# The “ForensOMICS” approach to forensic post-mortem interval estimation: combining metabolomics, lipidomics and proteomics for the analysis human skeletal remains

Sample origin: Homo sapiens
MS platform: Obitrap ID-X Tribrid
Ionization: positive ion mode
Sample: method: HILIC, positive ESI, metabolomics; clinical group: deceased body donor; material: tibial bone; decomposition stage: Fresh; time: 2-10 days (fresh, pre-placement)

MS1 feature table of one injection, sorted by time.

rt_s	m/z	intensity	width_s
446	126.0544	3.1e5	3
446	173.4605	3.0e5	3
446	689.4897	3.0e5	6
446	118.0858	2.3e5	23
446	645.9653	2.0e5	3
446	453.7841	1.9e5	3
446	734.0179	1.8e5	3
446	665.4173	1.8e5	3
446	638.4695	1.8e5	3
446	709.4430	1.7e5	2
446	777.5421	1.7e5	2
446	129.1017	1.6e5	5
446	814.0721	1.5e5	6
446	835.5834	1.4e5	7
446	563.0670	1.4e5	3
446	775.4822	1.4e5	2
446	513.3856	1.3e5	6
446	652.4095	1.3e5	7
446	904.6905	1.2e5	3
446	731.4564	1.2e5	3
446	194.1170	1.2e5	13
446	594.4433	1.2e5	5
446	372.2588	1.2e5	10
446	770.5475	1.1e5	5
446	696.4354	1.0e5	10
446	753.9705	1.0e5	8
446	660.9829	9.7e4	3
446	772.6118	9.7e4	3
446	721.5047	9.4e4	2
446	534.0509	9.1e4	2
446	687.9321	8.9e4	7
446	749.0363	8.8e4	3
446	581.7008	8.7e4	3
446	385.2441	8.5e4	4
446	820.0101	8.5e4	2
446	476.2128	8.4e4	3
446	712.5060	8.3e4	3
446	483.8768	8.3e4	2
446	740.4615	8.2e4	6
446	538.0093	8.0e4	5
446	879.6091	7.8e4	5
446	460.3106	7.8e4	7
446	621.8928	7.7e4	7
446	728.5859	7.7e4	9
446	508.6585	7.7e4	2
446	521.3341	7.5e4	6
446	832.6327	7.4e4	4
446	684.5599	7.3e4	3
446	549.0610	7.3e4	5
446	756.5324	7.2e4	3
446	550.4176	7.2e4	5
446	673.4955	7.0e4	5
446	651.4823	6.7e4	3
446	717.5203	6.7e4	2
446	553.0194	6.6e4	3
446	570.2868	6.3e4	3
446	154.0969	6.3e4	3
446	528.4048	6.3e4	9
446	920.6842	6.2e4	3
446	565.3598	5.9e4	6
446	901.6231	5.8e4	5
446	585.4427	5.6e4	3
446	636.4436	5.6e4	3
446	580.4276	5.5e4	6
446	494.3179	5.5e4	2
446	568.3989	5.4e4	3
446	695.5077	5.4e4	5
446	609.3857	5.4e4	6
446	512.4141	5.3e4	8
446	422.3834	5.1e4	3
446	626.3957	4.9e4	2
446	708.5098	4.8e4	18
446	552.4821	4.8e4	6
446	844.0830	4.8e4	5
446	274.2732	4.8e4	6
447	229.1651	7.2e4	4
448	813.5705	2.0e5	11
448	687.4302	1.6e5	9
448	858.0980	1.2e5	7
448	582.2903	1.1e5	4
448	416.2847	1.0e5	8
448	387.2599	8.5e4	4
448	511.3258	7.3e4	2
448	607.4562	6.5e4	3
448	700.5542	5.9e4	2
448	843.5804	5.5e4	11
448	483.2549	5.4e4	3
448	621.7685	5.4e4	8
451	200.1388	1.6e5	4
451	857.5959	1.2e5	2
451	284.2059	1.1e5	9
451	822.0691	8.3e4	2
451	864.0356	8.1e4	3
451	270.1916	7.4e4	4
451	371.2034	7.4e4	4
451	504.3367	7.3e4	9
451	866.0963	7.3e4	3
451	508.9928	6.0e4	5
451	761.5473	5.9e4	10
451	491.2236	5.8e4	4
451	622.1026	5.7e4	5
451	680.9850	5.5e4	3
451	651.9837	5.3e4	5
451	636.4131	5.0e4	3
451	842.0229	5.0e4	12
451	673.9963	4.9e4	6
451	496.2504	4.8e4	4
451	540.4453	4.7e4	3
453	274.1502	1.5e5	4
454	427.8136	1.4e5	5
454	306.8913	1.3e5	20
454	587.7375	8.2e4	9
454	410.7874	7.7e4	6
454	428.7978	7.3e4	3
454	488.8212	6.7e4	5
454	126.0545	2.7e5	11
454	470.8108	1.7e5	9
454	638.6984	5.7e4	16
454	308.8867	5.1e4	9
455	735.2944	6.4e4	5
455	408.7879	4.8e4	5
456	200.1276	1.5e5	5
456	164.1276	2.9e5	4
456	173.4594	2.6e5	3
456	509.3335	1.5e5	4
456	159.1123	6.5e4	4
456	739.5340	6.0e4	7
456	479.3083	5.3e4	18
459	174.0381	1.1e5	5
459	115.0862	1.9e5	5
460	248.1486	3.3e5	5
461	284.1706	5.1e4	5
461	185.1279	1.3e5	5
462	335.1317	1.7e5	5
462	256.1760	1.3e5	4
462	367.1609	1.2e5	5
463	406.1692	2.2e5	5
463	371.2035	1.7e5	6
463	429.2449	1.7e5	4
463	358.2078	1.6e5	5
463	442.2401	5.5e4	4
464	572.2311	2.6e5	5
464	595.3070	1.1e5	5
464	603.1608	8.7e4	5
464	594.2130	5.4e4	5
464	182.9845	5.1e4	5
465	297.1912	8.2e4	3
466	210.1231	7.3e4	4
466	118.0858	2.0e5	6
467	117.1382	7.1e4	29
468	126.0545	2.7e5	7
469	304.1760	4.8e4	5
470	131.1175	7.3e4	5
470	125.9858	6.0e4	30
470	118.0858	3.2e5	5
470	145.0967	2.8e5	37
470	288.1910	1.2e5	4
470	526.3127	9.3e4	5
470	220.1286	7.0e4	4
470	345.1876	6.8e4	8
470	430.2649	6.3e4	5
470	629.4692	5.7e4	7
470	178.1221	4.9e4	2
470	258.1805	4.9e4	5
470	349.1827	4.8e4	10
470	271.1757	4.8e4	3
473	240.1336	8.0e4	5
473	126.0545	2.7e5	7
473	212.1387	2.5e5	4
473	188.1276	1.6e5	7
473	141.9582	1.1e5	6
473	230.1605	6.1e4	4
473	200.1275	5.0e4	8
474	313.1497	1.0e5	4
474	230.1856	8.4e4	3
474	400.1859	7.3e4	3
477	554.0557	1.7e5	6
477	177.0430	2.3e5	5
477	552.0587	1.9e5	6
477	553.0572	1.8e5	5
477	551.0603	1.3e5	5
477	875.0696	1.1e5	5
477	874.0705	1.1e5	5
477	872.0737	9.8e4	6
477	389.0561	9.5e4	5
477	550.0617	8.4e4	5
477	232.0431	7.8e4	5
477	230.0460	5.7e4	6
477	819.0707	5.2e4	5
477	365.5499	5.1e4	5
478	717.0590	3.3e5	5
478	709.0709	3.2e5	5
478	446.0530	2.8e5	5
478	342.0437	2.8e5	5
478	179.0400	2.4e5	5
478	393.0502	2.4e5	5
478	126.0546	2.4e5	21
478	444.0560	2.3e5	5
478	391.0532	2.2e5	5
478	499.0560	2.1e5	5
